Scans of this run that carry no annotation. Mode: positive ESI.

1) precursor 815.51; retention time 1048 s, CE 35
**s > 20 %** 535.28,536.27,537.37,538.30,757.45,800.66
**m 5–20 %** 519.40,520.43,521.32,769.41,799.53
**w ≤ 5 %** 319.24,327.35,497.34,522.27,559.22,562.22,633.56,652.58,717.60,723.50,741.52

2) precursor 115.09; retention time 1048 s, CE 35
**s > 20 %** 73.91
**w ≤ 5 %** 82.86

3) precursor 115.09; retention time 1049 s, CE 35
**s > 20 %** 74.03
**m 5–20 %** 82.98

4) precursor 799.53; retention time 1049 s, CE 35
**s > 20 %** 519.38,520.36,521.31,522.29

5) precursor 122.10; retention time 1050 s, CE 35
**s > 20 %** 104.14
**w ≤ 5 %** 78.94,93.02,94.00,105.32,106.26

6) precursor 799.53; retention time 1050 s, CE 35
**s > 20 %** 519.26,520.27,521.28,522.28

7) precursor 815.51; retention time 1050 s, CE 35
**s > 20 %** 535.29,536.28,537.28,757.52
**m 5–20 %** 519.41,521.37,538.38,653.55,799.62,800.72,801.64
**w ≤ 5 %** 377.35,520.25,522.29,545.18,584.41,587.61,588.43,618.44,742.42,743.64,789.87

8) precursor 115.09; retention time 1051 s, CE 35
**s > 20 %** 74.01
**m 5–20 %** 83.12

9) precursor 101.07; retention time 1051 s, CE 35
**s > 20 %** 58.86,59.94
**w ≤ 5 %** 63.41,64.37,65.37,66.40,67.32

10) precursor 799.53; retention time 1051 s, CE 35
**s > 20 %** 519.42,520.38,521.31
**m 5–20 %** 522.27

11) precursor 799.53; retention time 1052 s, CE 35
**s > 20 %** 519.36,520.34,521.32,522.29

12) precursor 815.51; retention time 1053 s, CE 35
**s > 20 %** 535.29,536.36,537.30,757.53
**m 5–20 %** 519.43,521.38,522.44,538.28,633.49,769.48
**w ≤ 5 %** 497.35,520.34,533.41,534.51,762.52

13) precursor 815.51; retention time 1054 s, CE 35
**s > 20 %** 521.38,535.30,536.23,537.27,757.57
**m 5–20 %** 519.32,522.35,538.32,633.35,747.60,752.62
**w ≤ 5 %** 520.31,532.38,534.24,653.75,731.45,768.79,769.51,797.69,799.52,800.80,801.59

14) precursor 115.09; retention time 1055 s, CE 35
**s > 20 %** 73.94
**w ≤ 5 %** 75.06,82.88

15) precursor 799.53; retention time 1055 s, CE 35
**s > 20 %** 519.39,520.32,521.27,522.24

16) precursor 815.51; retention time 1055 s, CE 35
**s > 20 %** 535.28,536.20,537.28,633.48,757.46,768.22,799.49
**m 5–20 %** 484.41,495.46,520.43,521.43,538.35,589.63,623.52,641.11,653.73,671.25,691.47,738.75,797.51,798.17,800.89

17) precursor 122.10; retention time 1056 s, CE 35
**s > 20 %** 104.10
**m 5–20 %** 81.36,93.16,94.10,94.91,105.11
**w ≤ 5 %** 103.40

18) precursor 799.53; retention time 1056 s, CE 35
**s > 20 %** 519.32,520.31,521.29,522.29
**w ≤ 5 %** 617.53

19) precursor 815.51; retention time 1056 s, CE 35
**s > 20 %** 535.17,537.28,538.37,757.53
**m 5–20 %** 521.34,522.38,536.24,633.53,687.62,747.45,768.52,769.44,770.64,797.58
**w ≤ 5 %** 343.25,473.40,520.33,635.66,657.32,755.51,788.75,801.89

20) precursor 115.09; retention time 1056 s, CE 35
**s > 20 %** 73.93
**w ≤ 5 %** 82.90

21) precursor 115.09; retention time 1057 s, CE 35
**s > 20 %** 74.01
**w ≤ 5 %** 83.07

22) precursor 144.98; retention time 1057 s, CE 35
**s > 20 %** 102.11,103.86
**w ≤ 5 %** 59.94,100.15

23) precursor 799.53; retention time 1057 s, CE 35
**s > 20 %** 519.28,520.28,521.29,522.27
**w ≤ 5 %** 741.45

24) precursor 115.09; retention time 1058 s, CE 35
**s > 20 %** 73.93
**w ≤ 5 %** 82.90

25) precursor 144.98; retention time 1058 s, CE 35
**s > 20 %** 102.16,103.89
**w ≤ 5 %** 60.05,100.16

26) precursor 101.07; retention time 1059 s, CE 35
**s > 20 %** 58.84,59.82
**w ≤ 5 %** 66.93

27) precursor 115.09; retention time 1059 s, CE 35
**s > 20 %** 73.89
**w ≤ 5 %** 82.96

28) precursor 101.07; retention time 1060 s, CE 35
**s > 20 %** 58.83,59.95
**m 5–20 %** 63.36,65.38,67.33
**w ≤ 5 %** 64.36,66.28

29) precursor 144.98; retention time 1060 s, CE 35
**s > 20 %** 102.17,103.94

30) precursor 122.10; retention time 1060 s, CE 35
**s > 20 %** 104.08
**w ≤ 5 %** 92.98,94.05,105.36

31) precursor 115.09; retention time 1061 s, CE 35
**s > 20 %** 74.06
**m 5–20 %** 83.18
**w ≤ 5 %** 80.23,81.35,82.36

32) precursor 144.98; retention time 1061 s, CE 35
**s > 20 %** 102.13,103.85
**w ≤ 5 %** 100.20

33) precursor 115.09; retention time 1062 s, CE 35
**s > 20 %** 73.99
**w ≤ 5 %** 74.97,82.51,83.13

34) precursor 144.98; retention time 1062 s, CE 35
**s > 20 %** 102.14,103.86

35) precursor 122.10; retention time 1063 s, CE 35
**s > 20 %** 104.07
**w ≤ 5 %** 104.68

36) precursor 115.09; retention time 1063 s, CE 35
**s > 20 %** 74.07
**m 5–20 %** 83.14
**w ≤ 5 %** 82.51

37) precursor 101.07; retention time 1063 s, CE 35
**s > 20 %** 58.89,59.96
**m 5–20 %** 66.17
**w ≤ 5 %** 63.36,64.35,65.22,66.96,67.65

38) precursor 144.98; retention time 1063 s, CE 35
**s > 20 %** 102.14,103.84
**w ≤ 5 %** 59.98,100.10

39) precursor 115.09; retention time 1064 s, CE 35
**s > 20 %** 73.96
**w ≤ 5 %** 83.01

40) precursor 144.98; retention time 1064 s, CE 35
**s > 20 %** 102.15,103.84

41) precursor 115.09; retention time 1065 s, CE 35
**s > 20 %** 73.89
**w ≤ 5 %** 83.00

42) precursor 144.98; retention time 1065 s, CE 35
**s > 20 %** 102.19,103.93

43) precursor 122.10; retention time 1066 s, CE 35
**s > 20 %** 104.03
**m 5–20 %** 93.18,94.25,95.12
**w ≤ 5 %** 105.17

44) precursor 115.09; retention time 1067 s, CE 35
**s > 20 %** 74.01
**w ≤ 5 %** 83.01

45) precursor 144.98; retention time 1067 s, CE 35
**s > 20 %** 102.16,103.91
**w ≤ 5 %** 59.99,100.11

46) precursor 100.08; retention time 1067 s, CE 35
**s > 20 %** 58.79,59.95
**m 5–20 %** 65.93
**w ≤ 5 %** 64.40,67.07

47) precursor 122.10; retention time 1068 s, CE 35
**s > 20 %** 104.02
**m 5–20 %** 93.13
**w ≤ 5 %** 94.15,95.17,105.26

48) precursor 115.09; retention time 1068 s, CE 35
**s > 20 %** 73.95
**w ≤ 5 %** 83.14

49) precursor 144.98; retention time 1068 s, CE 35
**s > 20 %** 102.17,103.93

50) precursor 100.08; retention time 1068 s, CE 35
**s > 20 %** 58.78,59.89
**w ≤ 5 %** 64.69,65.82,66.83

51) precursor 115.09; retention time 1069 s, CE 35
**s > 20 %** 73.95
**w ≤ 5 %** 83.09

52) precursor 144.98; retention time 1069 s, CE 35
**s > 20 %** 102.14,103.95
**w ≤ 5 %** 60.00

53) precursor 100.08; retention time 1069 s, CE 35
**s > 20 %** 58.87,59.96
**w ≤ 5 %** 63.34,64.39,65.37,66.33,67.34

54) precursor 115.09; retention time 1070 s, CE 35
**s > 20 %** 74.02
**m 5–20 %** 82.92
**w ≤ 5 %** 81.70

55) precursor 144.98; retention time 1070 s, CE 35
**s > 20 %** 102.14,103.95
**w ≤ 5 %** 60.04,100.18,103.34

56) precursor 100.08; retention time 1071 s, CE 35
**s > 20 %** 58.65,59.99
**m 5–20 %** 65.07,66.07,67.54
**w ≤ 5 %** 62.90,63.91,66.86

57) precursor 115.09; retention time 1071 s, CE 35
**s > 20 %** 74.00
**w ≤ 5 %** 82.45,83.17

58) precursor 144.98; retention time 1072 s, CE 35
**s > 20 %** 102.15,103.85

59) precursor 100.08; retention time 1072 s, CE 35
**s > 20 %** 58.92,59.95
**m 5–20 %** 63.32,65.82,66.80
**w ≤ 5 %** 64.12,64.84,67.57

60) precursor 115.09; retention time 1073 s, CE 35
**s > 20 %** 73.94
**w ≤ 5 %** 82.92

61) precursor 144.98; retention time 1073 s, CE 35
**s > 20 %** 102.12,103.88
**w ≤ 5 %** 60.04,100.26

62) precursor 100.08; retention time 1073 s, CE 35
**s > 20 %** 58.83,59.88
**w ≤ 5 %** 64.31,65.28,66.05,66.93

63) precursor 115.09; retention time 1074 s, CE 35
**s > 20 %** 74.05
**m 5–20 %** 83.07
**w ≤ 5 %** 75.04,82.30
